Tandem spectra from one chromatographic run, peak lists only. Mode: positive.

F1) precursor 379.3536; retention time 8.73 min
Mz 377.358 Int 7519; Mz 377.323 Int 9999; Mz 376.316 Int 3484; Mz 362.340 Int 2355; Mz 359.348 Int 2107; Mz 358.343 Int 1496; Mz 345.298 Int 1301; Mz 341.353 Int 1509; Mz 340.356 Int 6674; Mz 184.074 Int 1594

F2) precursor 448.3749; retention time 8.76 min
Mz 448.371 Int 9999; Mz 446.370 Int 2054; Mz 429.424 Int 1324; Mz 428.424 Int 2593; Mz 418.372 Int 1183; Mz 417.390 Int 983; Mz 415.369 Int 1319; Mz 338.375 Int 752; Mz 149.026 Int 769; Mz 139.078 Int 701

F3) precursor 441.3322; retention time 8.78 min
Mz 441.331 Int 9999; Mz 439.407 Int 1971; Mz 439.362 Int 2873; Mz 438.403 Int 1680; Mz 426.395 Int 1456; Mz 235.166 Int 1505; Mz 177.079 Int 2146; Mz 176.071 Int 2824; Mz 175.038 Int 6845; Mz 175.013 Int 1330

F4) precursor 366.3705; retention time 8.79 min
Mz 364.353 Int 7440; Mz 215.184 Int 7671; Mz 175.144 Int 9999; Mz 160.120 Int 5935; Mz 149.137 Int 7992; Mz 147.115 Int 6713; Mz 137.139 Int 5935; Mz 133.110 Int 5980; Mz 121.109 Int 7761; Mz 95.093 Int 7124

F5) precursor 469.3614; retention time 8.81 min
Mz 469.363 Int 9999; Mz 467.367 Int 484; Mz 454.383 Int 660; Mz 453.381 Int 3508; Mz 453.293 Int 304; Mz 329.166 Int 429; Mz 189.014 Int 293; Mz 188.094 Int 528; Mz 187.089 Int 2384; Mz 187.051 Int 351

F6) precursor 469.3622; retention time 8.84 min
Mz 469.361 Int 9999; Mz 467.361 Int 648; Mz 454.396 Int 929; Mz 453.385 Int 3613; Mz 453.308 Int 427; Mz 450.371 Int 429; Mz 329.173 Int 1056; Mz 189.018 Int 1583; Mz 188.097 Int 388; Mz 187.089 Int 3034

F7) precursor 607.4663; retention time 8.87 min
Mz 607.468 Int 9999; Mz 605.593 Int 1498; Mz 605.451 Int 900; Mz 604.599 Int 2263; Mz 604.510 Int 721; Mz 587.607 Int 534; Mz 586.615 Int 994; Mz 338.343 Int 861; Mz 318.158 Int 748; Mz 255.280 Int 1005

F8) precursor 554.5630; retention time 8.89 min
Mz 554.562 Int 9999; Mz 552.546 Int 448; Mz 552.428 Int 75; Mz 538.511 Int 272; Mz 520.518 Int 91; Mz 364.300 Int 104; Mz 270.278 Int 333; Mz 265.270 Int 74; Mz 264.269 Int 216; Mz 252.267 Int 106

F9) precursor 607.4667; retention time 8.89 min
Mz 607.466 Int 9999; Mz 605.593 Int 782; Mz 605.451 Int 770; Mz 604.610 Int 1593; Mz 604.509 Int 342; Mz 587.606 Int 365; Mz 586.608 Int 1476; Mz 338.341 Int 331; Mz 318.159 Int 468; Mz 255.279 Int 903

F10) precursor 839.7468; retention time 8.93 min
Mz 471.370 Int 660; Mz 470.366 Int 3061; Mz 469.363 Int 9999; Mz 393.370 Int 257; Mz 185.077 Int 223; Mz 184.076 Int 2546

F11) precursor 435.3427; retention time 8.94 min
Mz 435.343 Int 9999; Mz 433.425 Int 1510; Mz 433.390 Int 1048; Mz 432.444 Int 856; Mz 432.394 Int 866; Mz 406.369 Int 885; Mz 406.345 Int 1025; Mz 374.346 Int 1005; Mz 264.268 Int 837; Mz 150.132 Int 2010

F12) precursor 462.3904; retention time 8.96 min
Mz 462.389 Int 9999; Mz 460.388 Int 884; Mz 460.339 Int 641; Mz 444.392 Int 959; Mz 443.444 Int 1208; Mz 443.412 Int 655; Mz 442.441 Int 2505; Mz 442.370 Int 976; Mz 429.380 Int 666; Mz 195.152 Int 563

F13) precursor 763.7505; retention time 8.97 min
Mz 761.593 Int 347; Mz 760.591 Int 356; Mz 394.370 Int 1039; Mz 393.369 Int 3711; Mz 186.083 Int 223; Mz 185.080 Int 735; Mz 184.076 Int 9999

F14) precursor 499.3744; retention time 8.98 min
Mz 499.374 Int 5556; Mz 497.403 Int 2453; Mz 497.364 Int 1549; Mz 467.344 Int 2025; Mz 451.368 Int 1374; Mz 264.277 Int 1209; Mz 234.084 Int 1562; Mz 233.082 Int 9999; Mz 201.103 Int 5659; Mz 175.091 Int 1095

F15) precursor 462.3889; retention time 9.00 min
Mz 462.386 Int 9037; Mz 460.380 Int 3957; Mz 444.374 Int 2163; Mz 443.440 Int 2035; Mz 443.371 Int 3896; Mz 442.436 Int 4096; Mz 442.366 Int 9999; Mz 218.116 Int 2291; Mz 194.081 Int 3193; Mz 178.087 Int 1357

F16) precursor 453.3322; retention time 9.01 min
Mz 451.368 Int 782; Mz 450.374 Int 931; Mz 421.393 Int 844; Mz 388.364 Int 778; Mz 336.339 Int 516; Mz 262.247 Int 944; Mz 190.087 Int 669; Mz 188.043 Int 1158; Mz 187.039 Int 9999; Mz 160.070 Int 643

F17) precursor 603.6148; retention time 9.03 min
Mz 603.617 Int 7441; Mz 601.597 Int 4177; Mz 601.460 Int 1529; Mz 600.597 Int 1382; Mz 586.597 Int 1288; Mz 585.602 Int 4040; Mz 572.592 Int 6103; Mz 572.534 Int 1285; Mz 571.587 Int 9999; Mz 305.291 Int 1830

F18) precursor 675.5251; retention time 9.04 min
Mz 675.523 Int 9999; Mz 673.650 Int 1376; Mz 673.589 Int 1169; Mz 673.505 Int 3982; Mz 672.622 Int 805; Mz 672.576 Int 765; Mz 672.504 Int 1566; Mz 658.532 Int 916; Mz 657.518 Int 1245; Mz 644.527 Int 809

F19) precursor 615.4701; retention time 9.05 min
Mz 615.468 Int 9999; Mz 613.599 Int 403; Mz 613.456 Int 603; Mz 584.590 Int 304; Mz 583.592 Int 770; Mz 343.225 Int 314; Mz 326.213 Int 2013; Mz 325.212 Int 8568; Mz 284.170 Int 422; Mz 283.166 Int 2319

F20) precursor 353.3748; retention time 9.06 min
Mz 351.342 Int 1691; Mz 351.287 Int 3344; Mz 334.342 Int 1691; Mz 325.361 Int 1672; Mz 264.262 Int 1985; Mz 184.077 Int 4245; Mz 145.080 Int 9999; Mz 144.067 Int 1838; Mz 131.067 Int 6728; Mz 112.117 Int 2151

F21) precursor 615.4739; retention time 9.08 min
Mz 615.473 Int 9999; Mz 613.602 Int 1957; Mz 613.456 Int 3806; Mz 612.572 Int 814; Mz 584.592 Int 1012; Mz 583.581 Int 1832; Mz 546.490 Int 1537; Mz 326.212 Int 1518; Mz 325.211 Int 9154; Mz 283.171 Int 2236

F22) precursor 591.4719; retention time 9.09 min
Mz 591.471 Int 9999; Mz 589.603 Int 685; Mz 589.573 Int 623; Mz 589.451 Int 742; Mz 588.591 Int 471; Mz 588.551 Int 438; Mz 574.465 Int 459; Mz 573.465 Int 1034; Mz 558.570 Int 701; Mz 557.576 Int 1349

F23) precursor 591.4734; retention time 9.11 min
Mz 591.472 Int 9999; Mz 589.577 Int 698; Mz 589.443 Int 903; Mz 588.609 Int 624; Mz 588.448 Int 550; Mz 573.455 Int 1077; Mz 558.573 Int 720; Mz 557.577 Int 1925; Mz 254.288 Int 754; Mz 142.944 Int 616

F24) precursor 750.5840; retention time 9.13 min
Mz 750.582 Int 9999; Mz 748.574 Int 67; Mz 748.527 Int 59; Mz 747.553 Int 55; Mz 606.555 Int 87; Mz 605.558 Int 50; Mz 588.515 Int 62; Mz 570.516 Int 58; Mz 184.075 Int 382

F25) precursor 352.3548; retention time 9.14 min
Mz 352.356 Int 9999; Mz 350.339 Int 666; Mz 335.346 Int 606; Mz 334.343 Int 1730; Mz 332.326 Int 387; Mz 324.353 Int 390; Mz 308.331 Int 368; Mz 269.293 Int 341; Mz 268.298 Int 1181; Mz 184.071 Int 327

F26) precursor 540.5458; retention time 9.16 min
Mz 540.546 Int 9999; Mz 538.537 Int 933; Mz 538.437 Int 229; Mz 520.509 Int 603; Mz 284.295 Int 985; Mz 284.242 Int 229; Mz 282.281 Int 507; Mz 266.280 Int 348; Mz 265.265 Int 412; Mz 264.268 Int 997

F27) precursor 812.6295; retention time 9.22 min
Mz 812.623 Int 9999; Mz 184.075 Int 4802; Mz 184.052 Int 1412

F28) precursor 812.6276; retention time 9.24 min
Mz 812.626 Int 9999; Mz 809.619 Int 312; Mz 752.551 Int 312; Mz 627.522 Int 326; Mz 285.216 Int 335; Mz 186.081 Int 312; Mz 185.081 Int 431; Mz 184.077 Int 5678; Mz 164.989 Int 307; Mz 135.127 Int 326

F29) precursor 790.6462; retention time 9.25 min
Mz 629.595 Int 1047; Mz 628.591 Int 927; Mz 611.579 Int 2480; Mz 610.581 Int 3659; Mz 300.287 Int 1378; Mz 283.270 Int 903; Mz 282.277 Int 3117; Mz 186.084 Int 915; Mz 185.083 Int 909; Mz 184.076 Int 9999

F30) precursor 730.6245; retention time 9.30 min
Mz 568.567 Int 1487; Mz 551.560 Int 3928; Mz 550.560 Int 6713; Mz 302.302 Int 1715; Mz 285.298 Int 1540; Mz 284.296 Int 5239; Mz 266.284 Int 1969; Mz 265.271 Int 1133; Mz 264.270 Int 9999; Mz 184.076 Int 5434

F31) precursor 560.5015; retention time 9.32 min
Mz 560.498 Int 9999; Mz 558.534 Int 532; Mz 558.498 Int 570; Mz 543.426 Int 407; Mz 492.303 Int 886; Mz 285.212 Int 366; Mz 282.273 Int 358; Mz 264.271 Int 886; Mz 163.149 Int 362; Mz 149.128 Int 449

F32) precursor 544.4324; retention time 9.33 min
Mz 544.433 Int 9999; Mz 542.535 Int 514; Mz 541.550 Int 1169; Mz 541.510 Int 402; Mz 499.436 Int 342; Mz 498.424 Int 986; Mz 278.137 Int 584; Mz 266.279 Int 280; Mz 264.124 Int 260; Mz 232.132 Int 366

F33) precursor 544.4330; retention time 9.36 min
Mz 544.433 Int 9999; Mz 542.548 Int 1237; Mz 541.553 Int 3003; Mz 498.434 Int 595; Mz 305.143 Int 566; Mz 278.142 Int 485; Mz 267.281 Int 604; Mz 266.277 Int 1350; Mz 265.270 Int 1214; Mz 264.266 Int 964

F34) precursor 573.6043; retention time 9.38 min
Mz 573.604 Int 9999; Mz 571.584 Int 632; Mz 571.439 Int 171; Mz 570.582 Int 1234; Mz 570.424 Int 134; Mz 569.578 Int 139; Mz 363.300 Int 164; Mz 296.239 Int 157; Mz 295.241 Int 263; Mz 227.146 Int 187

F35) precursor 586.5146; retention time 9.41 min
Mz 586.513 Int 9999; Mz 584.595 Int 529; Mz 583.599 Int 633; Mz 558.442 Int 102; Mz 557.577 Int 96; Mz 556.433 Int 313; Mz 548.544 Int 113; Mz 291.149 Int 117; Mz 264.274 Int 92; Mz 217.111 Int 89

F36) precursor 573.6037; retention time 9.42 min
Mz 573.605 Int 9999; Mz 571.583 Int 674; Mz 571.507 Int 171; Mz 571.459 Int 208; Mz 571.422 Int 257; Mz 570.591 Int 1224; Mz 570.488 Int 138; Mz 570.411 Int 154; Mz 557.445 Int 105; Mz 191.172 Int 103

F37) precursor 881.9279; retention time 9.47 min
Mz 237.256 Int 1457; Mz 223.243 Int 1623; Mz 181.199 Int 1948; Mz 169.200 Int 1615; Mz 167.187 Int 1772; Mz 153.166 Int 2483; Mz 139.153 Int 1660; Mz 125.137 Int 5478; Mz 111.122 Int 9999; Mz 97.108 Int 6513

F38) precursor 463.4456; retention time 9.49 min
Mz 463.443 Int 1418; Mz 461.464 Int 1238; Mz 461.410 Int 1473; Mz 460.467 Int 2328; Mz 223.153 Int 2712; Mz 222.148 Int 9999; Mz 194.159 Int 1723; Mz 192.140 Int 1058; Mz 147.079 Int 980; Mz 126.060 Int 1473

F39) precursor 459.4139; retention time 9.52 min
Mz 459.419 Int 9999; Mz 457.343 Int 368; Mz 456.467 Int 624; Mz 443.444 Int 344; Mz 428.311 Int 409; Mz 302.293 Int 330; Mz 222.148 Int 1503; Mz 206.151 Int 296; Mz 200.197 Int 351; Mz 111.072 Int 559

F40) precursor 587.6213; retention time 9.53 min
Mz 587.621 Int 9999; Mz 585.605 Int 465; Mz 585.531 Int 171; Mz 585.477 Int 97; Mz 584.610 Int 195; Mz 584.539 Int 75; Mz 557.580 Int 104; Mz 556.437 Int 100; Mz 282.282 Int 72; Mz 264.264 Int 107

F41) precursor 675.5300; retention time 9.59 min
Mz 675.532 Int 9999; Mz 673.629 Int 1008; Mz 673.515 Int 677; Mz 673.408 Int 98; Mz 672.627 Int 849; Mz 672.463 Int 129; Mz 657.519 Int 159; Mz 606.541 Int 134; Mz 391.401 Int 119; Mz 264.271 Int 150

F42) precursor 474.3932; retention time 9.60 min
Mz 474.393 Int 780; Mz 472.479 Int 1139; Mz 456.456 Int 1483; Mz 444.376 Int 660; Mz 443.371 Int 3340; Mz 442.365 Int 9999; Mz 246.150 Int 1187; Mz 234.147 Int 1183; Mz 218.119 Int 3513; Mz 178.089 Int 1163

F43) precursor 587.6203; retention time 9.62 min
Mz 587.620 Int 9999; Mz 585.607 Int 164; Mz 585.446 Int 81

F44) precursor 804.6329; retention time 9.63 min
Mz 804.631 Int 9999; Mz 802.650 Int 669; Mz 802.587 Int 634; Mz 801.599 Int 486; Mz 801.538 Int 280; Mz 625.511 Int 573; Mz 265.259 Int 218; Mz 264.265 Int 633; Mz 184.076 Int 400; Mz 146.984 Int 361

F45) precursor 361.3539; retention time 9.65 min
Mz 361.355 Int 9999; Mz 347.340 Int 221; Mz 346.331 Int 455; Mz 346.278 Int 112; Mz 149.112 Int 118; Mz 135.096 Int 123; Mz 122.089 Int 114; Mz 121.080 Int 195; Mz 110.076 Int 123; Mz 109.081 Int 2741

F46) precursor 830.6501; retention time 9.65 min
Mz 830.646 Int 9999; Mz 828.627 Int 301; Mz 827.645 Int 456; Mz 826.659 Int 176; Mz 826.611 Int 146; Mz 649.528 Int 200; Mz 361.351 Int 156; Mz 361.324 Int 140; Mz 184.076 Int 381; Mz 109.112 Int 108

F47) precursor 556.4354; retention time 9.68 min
Mz 554.566 Int 3232; Mz 554.455 Int 595; Mz 512.447 Int 454; Mz 264.267 Int 535; Mz 205.126 Int 486; Mz 166.100 Int 1383; Mz 165.094 Int 9999; Mz 129.077 Int 498; Mz 128.075 Int 7763; Mz 114.057 Int 544

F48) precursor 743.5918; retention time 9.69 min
Mz 743.595 Int 9999; Mz 741.579 Int 2534; Mz 741.466 Int 493; Mz 740.592 Int 541; Mz 726.594 Int 638; Mz 725.583 Int 922; Mz 673.625 Int 763; Mz 672.631 Int 1112; Mz 184.077 Int 989; Mz 184.052 Int 569

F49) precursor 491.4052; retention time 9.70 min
Mz 491.408 Int 9999; Mz 489.485 Int 331; Mz 489.414 Int 448; Mz 488.419 Int 428; Mz 488.369 Int 363; Mz 472.480 Int 744; Mz 471.470 Int 1496; Mz 470.470 Int 1837; Mz 430.403 Int 328; Mz 207.113 Int 331

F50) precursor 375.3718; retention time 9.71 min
Mz 375.370 Int 9999; Mz 361.342 Int 104; Mz 360.346 Int 395; Mz 319.311 Int 365; Mz 319.266 Int 91; Mz 149.111 Int 263; Mz 136.098 Int 237; Mz 135.097 Int 171; Mz 124.101 Int 173; Mz 123.096 Int 1488

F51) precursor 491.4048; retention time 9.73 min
Mz 491.408 Int 9999; Mz 489.513 Int 425; Mz 489.400 Int 546; Mz 489.345 Int 529; Mz 488.506 Int 717; Mz 488.466 Int 413; Mz 488.395 Int 429; Mz 471.474 Int 2268; Mz 470.475 Int 2898; Mz 225.177 Int 404

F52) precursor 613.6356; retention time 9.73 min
Mz 613.635 Int 9999; Mz 611.612 Int 275; Mz 611.533 Int 182; Mz 611.467 Int 176; Mz 611.388 Int 62; Mz 585.602 Int 691; Mz 583.592 Int 177; Mz 333.320 Int 86; Mz 331.310 Int 72; Mz 305.296 Int 140

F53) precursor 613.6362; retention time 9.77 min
Mz 613.636 Int 9999; Mz 611.620 Int 171; Mz 611.541 Int 121; Mz 611.445 Int 145; Mz 585.604 Int 561; Mz 583.596 Int 120; Mz 356.065 Int 123; Mz 355.065 Int 227; Mz 299.069 Int 101; Mz 239.091 Int 125

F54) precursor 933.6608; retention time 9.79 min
Mz 933.659 Int 9999; Mz 931.648 Int 1278; Mz 901.624 Int 504; Mz 867.684 Int 546; Mz 866.671 Int 991; Mz 645.417 Int 367; Mz 577.351 Int 494; Mz 509.292 Int 343; Mz 441.223 Int 879; Mz 286.983 Int 409

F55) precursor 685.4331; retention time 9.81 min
Mz 685.434 Int 9999; Mz 683.546 Int 53

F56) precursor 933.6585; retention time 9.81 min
Mz 933.662 Int 9999; Mz 931.640 Int 1065; Mz 931.558 Int 849; Mz 867.671 Int 699; Mz 866.672 Int 1662; Mz 866.619 Int 651; Mz 781.538 Int 528; Mz 577.357 Int 651; Mz 509.294 Int 845; Mz 441.230 Int 1224

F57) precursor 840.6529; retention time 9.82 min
Mz 840.652 Int 9999; Mz 838.683 Int 349; Mz 838.537 Int 163; Mz 837.678 Int 536; Mz 837.584 Int 236; Mz 780.612 Int 183; Mz 725.585 Int 141; Mz 184.075 Int 254; Mz 178.124 Int 170; Mz 146.983 Int 150

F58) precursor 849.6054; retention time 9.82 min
Mz 849.599 Int 9999; Mz 847.643 Int 877; Mz 818.581 Int 1321; Mz 817.571 Int 1185; Mz 782.588 Int 1528; Mz 781.636 Int 3315; Mz 780.624 Int 6938; Mz 780.469 Int 869; Mz 779.631 Int 1653; Mz 778.619 Int 1535

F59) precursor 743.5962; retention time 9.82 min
Mz 743.597 Int 9999; Mz 741.586 Int 2539; Mz 741.542 Int 2470; Mz 726.569 Int 909; Mz 725.602 Int 2036; Mz 685.425 Int 1211; Mz 673.628 Int 748; Mz 672.631 Int 929; Mz 185.073 Int 829; Mz 184.074 Int 2390

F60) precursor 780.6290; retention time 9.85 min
Mz 780.634 Int 9999; Mz 778.610 Int 3728; Mz 763.683 Int 676; Mz 762.664 Int 843; Mz 607.392 Int 1299; Mz 599.500 Int 1676; Mz 577.516 Int 799; Mz 495.265 Int 853; Mz 264.263 Int 693; Mz 146.987 Int 2719

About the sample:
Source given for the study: animalia
Instrument: maXis
Preparation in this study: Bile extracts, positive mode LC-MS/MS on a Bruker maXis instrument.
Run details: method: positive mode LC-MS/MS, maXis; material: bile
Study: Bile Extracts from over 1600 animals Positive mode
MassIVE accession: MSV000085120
